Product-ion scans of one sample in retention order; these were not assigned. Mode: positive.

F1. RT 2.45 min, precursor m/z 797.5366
m/z,intensità
548.3579,39
547.3553,545
546.3523,999
545.4020,978
528.3812,102
527.3795,131
525.3741,400
524.3703,721
507.3655,38
506.3570,85
488.2813,68
487.2803,213
184.0721,104
104.1075,36

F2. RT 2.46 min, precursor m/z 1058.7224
m/z,intensità
1058.7207,46
1048.7378,140
1047.7335,999
627.4689,24
546.3526,51
524.3707,398
506.3598,43

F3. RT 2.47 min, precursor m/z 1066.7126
m/z,intensità
1066.7119,999
1059.2258,450
1058.7246,406
1048.7413,48
1047.7339,139
805.5332,15
805.0266,26
546.3514,27
538.3895,17
524.3699,41
104.1067,11

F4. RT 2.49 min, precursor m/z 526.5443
m/z,intensità
524.6993,64
508.3662,636
501.3763,183
343.3117,52
186.0777,293
185.0764,416
184.0733,999
124.9997,57
105.1107,83
104.1079,226
86.0975,41

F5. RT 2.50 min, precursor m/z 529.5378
m/z,intensità
526.3763,999
508.3671,167
343.3097,21
186.0769,101
185.0765,150
184.0731,298
125.0003,22

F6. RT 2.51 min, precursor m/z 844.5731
m/z,intensità
844.5720,999
562.3255,844
506.2944,18
503.2522,176

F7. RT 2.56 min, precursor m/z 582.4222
m/z,intensità
582.4247,93
546.3526,133
524.3717,999
506.3602,49
487.2792,183
341.3050,25
184.0732,102

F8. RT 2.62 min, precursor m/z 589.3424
m/z,intensità
572.4108,23
572.3677,351
550.3842,999
533.2838,40
532.3730,93
513.3290,21
513.2936,164
457.3462,25
367.3203,49
184.0735,86
59.0619,104

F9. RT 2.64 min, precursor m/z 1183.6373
m/z,intensità
1183.6519,517
754.2791,20
736.2802,25
735.2787,20
695.3558,999
675.2628,43
637.3037,46
581.2415,24
547.3552,396
546.3515,487
531.2732,145
487.2813,25

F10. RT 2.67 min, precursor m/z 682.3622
m/z,intensità
682.3632,999
680.1808,7
659.2861,169
637.3046,178
581.2419,90
525.1789,20

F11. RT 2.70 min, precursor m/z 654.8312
m/z,intensità
638.3068,999
637.3029,915
582.2453,384
581.2410,729
526.1829,96
525.1796,215
469.1174,42
393.0865,76
337.0239,76

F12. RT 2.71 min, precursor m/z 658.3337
m/z,intensità
641.3163,302
640.3134,47
638.3069,549
637.3033,269
585.2534,84
582.2451,999
581.2418,886
526.1821,327
525.1790,464
470.1213,52
469.1157,113
394.0901,56
393.0855,189
337.0240,197

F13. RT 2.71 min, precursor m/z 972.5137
m/z,intensità
655.3350,51
654.3315,286
638.3105,197
637.3036,999
582.2452,21
581.2421,124

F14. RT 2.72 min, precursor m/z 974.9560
m/z,intensità
974.9604,99
972.9811,80
972.4820,96
660.2892,75
659.2872,416
655.3339,37
654.3317,122
640.3131,22
639.3113,42
638.3084,237
637.3048,999
582.2449,33
581.2413,183
525.1780,25

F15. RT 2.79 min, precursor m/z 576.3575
m/z,intensità
531.2737,999
411.1797,55
397.2003,105
307.1172,35
263.1273,108
133.0643,59
119.0858,295

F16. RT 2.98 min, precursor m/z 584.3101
m/z,intensità
584.3136,970
539.3899,522
539.2565,999
538.3774,25
521.3813,27
483.1942,148
253.1229,35
231.0786,68
184.0723,41
175.0157,72
159.0801,305
131.0848,29

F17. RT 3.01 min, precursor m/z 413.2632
m/z,intensità
413.2661,784
396.3991,41
396.2709,34
374.3607,53
374.3247,186
357.2997,839
356.1551,32
339.2888,999
338.1992,32
283.2674,87
265.2530,627
247.2419,260
247.0650,38
149.1328,53

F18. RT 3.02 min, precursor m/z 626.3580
m/z,intensità
626.3608,999
566.3131,46
556.4429,224
556.2625,276
539.2556,752
483.1934,97
413.2660,70
373.0990,234
371.2278,80
357.0695,91
355.0741,60
287.0107,58
159.0799,92
88.1125,233

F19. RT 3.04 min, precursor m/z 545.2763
m/z,intensità
545.2797,150
531.2737,999
496.3396,26
435.1703,380
411.1820,63
397.2007,76
379.1064,34
307.1209,38
263.1288,70
235.1483,22
229.0032,136
183.0426,67
133.0626,23
119.0858,37

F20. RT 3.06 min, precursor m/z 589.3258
m/z,intensità
589.3275,749
576.3323,298
553.2505,84
531.2754,999
411.1774,52
397.2021,87
307.1190,22
263.1274,95
133.0658,24
119.0856,39
59.0627,599

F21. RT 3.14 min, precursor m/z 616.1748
m/z,intensità
616.1772,999
557.1628,142
498.1501,20
367.2816,554

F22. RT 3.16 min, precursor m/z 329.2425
m/z,intensità
329.2427,999
327.2873,526
327.0845,140
327.0719,26
302.3060,17
271.2644,24
233.0352,15
228.0906,11
215.0650,14
215.0216,35
174.9877,19

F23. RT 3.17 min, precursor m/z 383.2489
m/z,intensità
381.3006,232
381.2851,88
377.2553,30
362.3275,37
359.2471,839
351.3073,100
345.3243,36
345.2997,498
341.2371,999
340.1384,21
327.2892,989
326.2520,21
323.2247,159
253.2498,111

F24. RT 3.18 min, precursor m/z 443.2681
m/z,intensità
443.2655,420
413.2662,874
401.2927,111
401.2543,147
391.2831,95
383.2788,70
383.2478,264
359.2463,649
345.2354,217
341.2353,999
327.2195,231
323.2229,123
309.2148,55
301.1374,57

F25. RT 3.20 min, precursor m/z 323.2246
m/z,intensità
323.2225,999
127.0895,125
56.9687,98

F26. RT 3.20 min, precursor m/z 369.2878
m/z,intensità
369.2885,999
361.2386,10
359.2466,219
355.2541,10
341.2352,215
323.2462,6
323.2116,14
84.0811,6

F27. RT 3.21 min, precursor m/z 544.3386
m/z,intensità
544.3348,999
518.3635,155
518.3224,656
496.3408,547
485.2640,143
459.2459,334
458.2467,63
424.3191,37
401.2608,36
369.2856,362
341.2437,33
313.2683,31
184.0748,217
146.9826,43

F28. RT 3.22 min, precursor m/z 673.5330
m/z,intensità
673.5334,192
597.3979,394
580.3726,45
389.2613,21
367.2818,96
329.2420,414
219.1739,999
203.1421,46

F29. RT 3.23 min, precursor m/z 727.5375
m/z,intensità
727.5392,87
719.5603,999
685.5273,25
678.4741,74
673.5314,23
667.5189,785
607.4977,104
443.2673,161
383.2535,48
359.2477,22
345.2291,45
341.2372,37
327.2212,47

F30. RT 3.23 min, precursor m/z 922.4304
m/z,intensità
922.4291,341
727.5674,35
727.5419,66
719.5629,525
667.5179,999
656.1669,160
607.4922,88
443.2688,214
401.2546,34
383.2465,60
359.2455,43
345.2307,130
341.2372,48
327.2216,121

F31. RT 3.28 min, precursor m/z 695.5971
m/z,intensità
695.6001,295
618.3288,525
618.1865,44
580.5354,41
351.3080,999
350.3050,46

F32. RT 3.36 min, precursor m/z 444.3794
m/z,intensità
444.3807,924
408.3059,216
391.3389,54
391.2831,367
362.3065,126
361.2729,81
342.2394,92
279.1619,60
266.1716,99
250.1772,324
236.1611,105
167.0354,72
149.0227,314
59.0623,999

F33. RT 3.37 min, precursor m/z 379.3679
m/z,intensità
379.3734,999
361.3598,150
334.2991,96
294.9942,45
264.9898,86
250.9748,639
232.9650,281
208.9660,152
127.0873,460
123.1143,58

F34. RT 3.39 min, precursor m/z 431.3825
m/z,intensità
431.3836,301
413.2663,999
389.2301,26
383.3307,73
301.1411,87
244.1898,36
228.1932,55
181.1588,24
175.1479,23

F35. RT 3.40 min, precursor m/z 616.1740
m/z,intensità
616.1768,852
557.1635,112
552.4007,999
534.3923,77
184.0731,116

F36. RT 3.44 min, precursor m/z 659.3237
m/z,intensità
654.3321,100
637.3076,999
581.2772,65
581.2422,21
525.1819,27
393.0860,28
353.1879,35

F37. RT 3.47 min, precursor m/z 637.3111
m/z,intensità
581.2798,55
581.2391,25
578.4161,999
568.4756,85
560.4016,105
525.2220,20
525.1863,21
393.0845,24
353.1887,65
184.0731,115

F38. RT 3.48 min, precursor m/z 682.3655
m/z,intensità
682.3646,999
665.3476,17
637.3311,612
581.2963,18
581.2796,46
578.4135,105
353.1868,33

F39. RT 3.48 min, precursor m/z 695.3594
m/z,intensità
695.3560,999
682.3645,741
665.3501,16
637.3386,233
637.3026,52
581.2737,41
580.5364,28
578.4152,20
353.1878,25
59.0620,84

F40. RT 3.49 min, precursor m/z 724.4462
m/z,intensità
695.3596,999
682.4500,20
682.3897,110
682.3632,217
637.3411,109
637.3032,21
581.2723,29
580.5476,53
578.4163,37
531.2747,29
88.1130,122

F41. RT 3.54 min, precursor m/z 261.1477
m/z,intensità
209.0767,174
201.0957,37
196.0544,241
195.0160,36
178.0461,34
177.0360,378
159.0182,54
153.0049,128
149.0236,999
140.0011,122
134.9977,320
116.9859,224
99.9781,129
98.9765,347

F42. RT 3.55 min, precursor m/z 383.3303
m/z,intensità
383.3303,999
359.2539,34
279.1591,27
279.0933,285
237.0994,15
237.0616,30
219.0572,128
195.0595,41
195.0172,56
177.0426,27
177.0031,19
157.1028,15
149.0235,59
147.1152,15

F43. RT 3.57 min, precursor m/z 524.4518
m/z,intensità
524.4506,72
507.4246,48
506.3586,104
413.2650,999
301.1407,57
184.0727,442
104.1067,52

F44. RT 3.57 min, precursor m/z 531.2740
m/z,intensità
531.2715,303
524.4518,28
524.3679,999
522.6985,23
507.4229,33
506.3587,64
413.2645,120
397.2013,42
184.0721,183
133.0623,43
119.0850,191

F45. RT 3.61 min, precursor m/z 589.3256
m/z,intensità
589.3259,999
576.4946,121
576.4147,52
576.3290,493
559.4758,57
531.2746,793
411.1790,88
397.2286,31
397.1999,96
263.1277,31
243.1045,32
133.0627,42
119.0855,31
59.0627,339

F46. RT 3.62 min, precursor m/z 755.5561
m/z,intensità
755.5593,391
738.5338,335
720.5203,37
589.3255,123
498.2873,477
480.2762,999
462.2660,291
365.1334,27
355.2619,77
337.2539,72
319.2426,24
126.0213,75

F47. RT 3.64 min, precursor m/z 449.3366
m/z,intensità
449.3350,418
332.2932,265
332.1752,30
59.0861,26
59.0623,999

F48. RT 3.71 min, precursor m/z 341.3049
m/z,intensità
341.3022,999
298.9852,28
296.2849,83
265.0630,261
251.0114,76
233.0438,49
233.0309,49
198.1037,90
165.0729,138
152.0618,215
123.1189,71
71.0878,23
59.0811,37
57.0731,73

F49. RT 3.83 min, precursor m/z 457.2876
m/z,intensità
457.2850,650
438.3126,61
416.2809,64
415.3004,189
401.3403,999
401.2219,532
397.2943,196
383.3296,182
365.3227,75
359.2459,112
345.1617,235
341.2354,114
289.0976,99
173.0418,72

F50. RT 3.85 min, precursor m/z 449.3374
m/z,intensità
449.3374,476
436.3419,750
391.2857,565
358.3651,58
358.3087,508
336.3274,139
335.0371,30
319.3036,78
301.2873,28
279.1591,87
181.0529,44
167.0340,144
149.0237,428
59.0619,999

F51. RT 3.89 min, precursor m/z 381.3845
m/z,intensità
381.3819,999
374.3041,48
374.2787,126
336.3231,175
319.3003,65
310.3100,290
301.2932,26
296.9790,68
294.1447,34
257.0408,32
208.9641,48
170.8831,26
137.1501,23
127.0866,37

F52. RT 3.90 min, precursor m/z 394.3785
m/z,intensità
394.3767,146
381.3807,346
381.2963,178
377.3216,58
336.3286,35
296.9749,32
195.1214,57
170.0410,24
169.0419,33
152.0273,43
151.0286,83
150.0258,84
149.0242,107
59.0620,999

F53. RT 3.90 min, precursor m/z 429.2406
m/z,intensità
429.2425,999
394.3829,195
394.3147,69
381.3808,203
381.2884,89
359.2802,31
299.0204,19
184.0908,22
151.0284,107
150.0299,20
150.0251,57
149.0221,18
143.0847,20
59.0624,25

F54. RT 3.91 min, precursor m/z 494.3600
m/z,intensità
494.3566,999
476.3436,92
476.3035,37
459.3495,45
434.2953,128
429.3659,33
429.3160,104
429.2648,67
429.2389,465
394.3806,39
383.3348,107
381.3848,33
340.3579,131
322.3502,270

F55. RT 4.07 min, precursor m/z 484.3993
m/z,intensità
484.3998,999
467.3207,198
461.4060,121
461.3225,690
461.2438,45
439.3492,123
430.3943,217
430.3680,49
417.3319,321
416.3068,43
285.1774,48
218.0767,42
175.1361,47
101.0624,61

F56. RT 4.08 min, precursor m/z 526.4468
m/z,intensità
526.4449,999
509.3924,55
508.3592,92
497.4306,82
497.3935,69
497.3761,196
497.3398,222
497.2244,55
484.4080,86
484.3911,81
461.3371,53
327.1975,193
184.0731,146
88.1123,590

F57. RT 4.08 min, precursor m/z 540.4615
m/z,intensità
540.4547,318
526.4382,999
526.4047,115
526.3776,871
526.3210,133
523.4207,132
497.4227,129
413.2720,94
327.1938,84
225.0639,35
223.0664,58
184.0742,141
102.1280,273
62.9828,28

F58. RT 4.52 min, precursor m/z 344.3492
m/z,intensità
344.3503,999
340.3488,255
338.3412,215
327.0791,56
323.3206,36
321.3141,36
320.3283,6
305.3347,9
305.3119,15
303.3080,59
296.3282,15
268.2624,11
249.2514,6
227.2185,5

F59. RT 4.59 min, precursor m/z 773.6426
m/z,intensità
773.6425,615
750.6006,127
750.5698,37
496.3661,43
454.3195,48
436.4066,34
436.3082,999
435.4045,31
413.2663,705
394.2987,97
391.2810,35
184.0719,31

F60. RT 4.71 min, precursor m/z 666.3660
m/z,intensità
666.3690,999
621.3113,977
565.2483,87
509.1857,169
453.1237,63
433.1539,27
335.1777,26
279.1150,33
223.0522,29

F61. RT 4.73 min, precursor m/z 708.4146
m/z,intensità
708.4142,999
706.1490,9
643.2929,143
621.3091,6
88.1136,158

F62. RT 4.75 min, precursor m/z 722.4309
m/z,intensità
722.4283,999
720.4138,44
720.2789,11
708.4122,33
621.3099,532
565.2476,24
509.1846,39
102.1285,202

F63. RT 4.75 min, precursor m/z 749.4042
m/z,intensità
749.4042,185
722.4238,999
643.2925,57
621.3087,776
565.2489,39
509.1834,71
433.1572,26
129.1024,202
87.0560,38

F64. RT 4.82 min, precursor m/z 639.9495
m/z,intensità
623.3174,999
622.3148,435
567.2548,137
566.2520,102
511.1921,149
510.1895,169
509.1850,42
455.1292,29
454.1266,45
336.1809,29
280.1182,22
279.1148,22
223.0518,27

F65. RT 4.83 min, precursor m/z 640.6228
m/z,intensità
624.3223,32
623.3174,999
622.3142,23
567.2558,143
566.2524,34
511.1931,167
510.1900,84
455.1294,34
454.1268,28

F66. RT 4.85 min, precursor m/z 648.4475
m/z,intensità
640.3447,46
624.3188,41
623.3175,999
567.2555,258
566.2554,64
511.1920,474
510.1891,218
509.1875,39
455.1303,112
454.1265,98
280.1181,54
279.1149,41
224.0556,44
223.0524,46

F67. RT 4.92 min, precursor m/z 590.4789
m/z,intensità
590.4803,999
572.4670,155
478.3855,264
471.1042,12
458.4179,192
443.3508,26
366.2694,64
352.2517,494
348.2534,29
334.2400,311
325.3065,47
252.2648,15
200.2371,26
124.0052,45

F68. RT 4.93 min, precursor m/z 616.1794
m/z,intensità
616.1782,999
590.4822,507
590.4012,26
590.3089,31
572.4728,143
557.1591,158
498.1540,26
478.3903,77
458.4156,53
366.2746,16
366.2616,19
352.2527,279
348.2588,40
334.2420,165

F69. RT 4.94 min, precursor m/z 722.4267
m/z,intensità
722.4273,999
659.5341,35
659.5010,29
659.4733,25
659.4447,21
659.2683,695
643.5029,24
643.2935,924
626.4260,38
626.4045,25
621.3454,28
621.3110,85
617.1866,23
102.1288,271

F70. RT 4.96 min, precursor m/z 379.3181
m/z,intensità
379.3198,838
279.2100,34
279.0932,999
250.9757,336
237.0922,127
237.0630,127
219.0849,153
219.0565,918
195.0532,385
195.0184,471
177.0427,165
177.0088,82
173.0537,244
149.0207,464

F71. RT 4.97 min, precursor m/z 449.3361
m/z,intensità
449.3337,262
445.3926,61
445.3690,479
445.3424,153
436.3450,463
427.3555,52
417.3776,222
413.2639,326
399.3644,58
391.2867,323
385.3443,92
279.1644,151
149.0216,71
59.0619,999

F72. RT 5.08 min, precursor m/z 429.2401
m/z,intensità
429.2409,114
425.3409,999
383.3451,22

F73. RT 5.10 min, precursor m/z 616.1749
m/z,intensità
616.1772,999
557.1595,100
512.4050,410
512.3389,75
495.3623,85
485.3587,719
458.4227,235
435.3500,301
421.3636,54
417.3347,78
407.3511,152
391.3584,61
375.3124,96
373.3443,55

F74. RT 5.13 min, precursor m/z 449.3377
m/z,intensità
449.3369,627
445.3679,648
426.3641,21
417.3733,33
307.3046,63
289.2883,97
165.0919,25
59.0621,999

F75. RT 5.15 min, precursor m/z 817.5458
m/z,intensità
817.5504,473
800.5145,38
744.4586,75
688.3953,227
675.5444,999
657.5327,22
632.3360,102
616.1779,34
576.2723,57
219.1736,66
184.0736,409
163.1118,39

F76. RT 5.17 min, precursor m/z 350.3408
m/z,intensità
350.3418,999
308.1772,59
279.1109,56
279.0935,445
237.0654,51
219.0559,393
195.0509,171
195.0201,92
177.0156,44
173.0482,88
171.0309,29
154.1242,28
149.0249,209
112.0777,47

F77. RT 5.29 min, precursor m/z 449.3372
m/z,intensità
449.3342,282
383.3607,27
383.3309,618
365.3318,36
157.0995,23
149.0250,31
59.0620,999
58.8874,22

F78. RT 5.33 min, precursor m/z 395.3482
m/z,intensità
395.3492,999
370.3051,23
370.1191,91
216.9911,52
216.9743,187
84.0815,22

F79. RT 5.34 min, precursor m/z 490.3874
m/z,intensità
490.3913,619
473.3666,190
395.3926,174
395.3525,999
395.3309,87
395.3034,43
371.2393,126
350.3445,123
316.3145,39
262.2488,71
100.1138,365

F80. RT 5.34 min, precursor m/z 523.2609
m/z,intensità
523.2592,999
490.3797,30
395.3450,181
350.3412,42
253.1204,89
215.0827,97
159.0800,579
159.0177,106
147.0779,33
144.0551,51
133.0644,44
131.0861,134
131.0477,50
107.0507,57

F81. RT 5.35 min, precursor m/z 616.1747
m/z,intensità
616.1736,913
608.4634,999
590.4570,37
590.4418,21
557.1637,99
523.2604,31
498.1497,31
184.0719,107

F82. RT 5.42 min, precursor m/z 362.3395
m/z,intensità
362.3411,180
352.3566,999
351.2398,29
340.3837,30
340.3563,398

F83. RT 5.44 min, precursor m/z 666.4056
m/z,intensità
649.3395,25
643.3281,427
621.3475,999
565.2471,41
415.1773,49
239.0835,27

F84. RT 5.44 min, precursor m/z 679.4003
m/z,intensità
679.3979,273
666.4052,51
666.3661,105
643.3238,204
643.2896,55
621.3420,999
415.1792,26
340.3600,56
59.0626,65

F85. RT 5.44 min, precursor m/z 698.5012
m/z,intensità
698.4981,999
679.4724,31
679.3970,285
666.4051,46
666.3748,61
656.1631,18
653.4416,346
643.3282,73
643.2989,39
621.3460,397
519.3691,29
385.2886,35
340.3579,61
119.0849,241

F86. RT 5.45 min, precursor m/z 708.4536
m/z,intensità
701.5554,999
698.4971,74
679.4006,27
621.3432,27
184.0728,422
88.1122,35

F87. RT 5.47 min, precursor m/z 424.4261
m/z,intensità
424.4224,188
411.4277,286
411.3797,37
411.3607,62
411.2408,49
407.3389,127
388.3547,715
239.1475,110
199.0762,34
178.9595,41
133.0879,67
101.0596,55
59.0893,28
59.0627,999

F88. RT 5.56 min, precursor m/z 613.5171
m/z,intensità
613.5161,999
540.4929,251
540.3828,122
504.4565,63
504.4318,222
500.4344,195
383.3284,123
366.3719,40
356.0737,193
327.2892,162
269.2231,29
224.0754,31
133.1054,24
59.0651,59

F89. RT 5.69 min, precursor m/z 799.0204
m/z,intensità
786.5977,628
754.5347,999
752.5184,99
719.5663,21
392.2825,23
391.2811,28
219.1748,33
184.0735,214

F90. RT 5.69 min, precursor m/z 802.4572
m/z,intensità
799.9805,26
785.5283,366
729.4648,56
220.1779,642
219.1747,999
203.1431,29

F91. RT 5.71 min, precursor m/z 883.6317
m/z,intensità
883.6269,999
862.6047,139
862.5441,26
845.5310,15
842.5775,711
842.5054,20
804.5536,690
782.5679,80
781.5626,16
780.5488,15
665.3274,17
219.1733,16
184.0731,66
100.1129,58

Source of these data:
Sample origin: Mus musculus
Material: plasma
Time: 10 months
Treatment: maternal Western high-fat diet, no BPA
Project: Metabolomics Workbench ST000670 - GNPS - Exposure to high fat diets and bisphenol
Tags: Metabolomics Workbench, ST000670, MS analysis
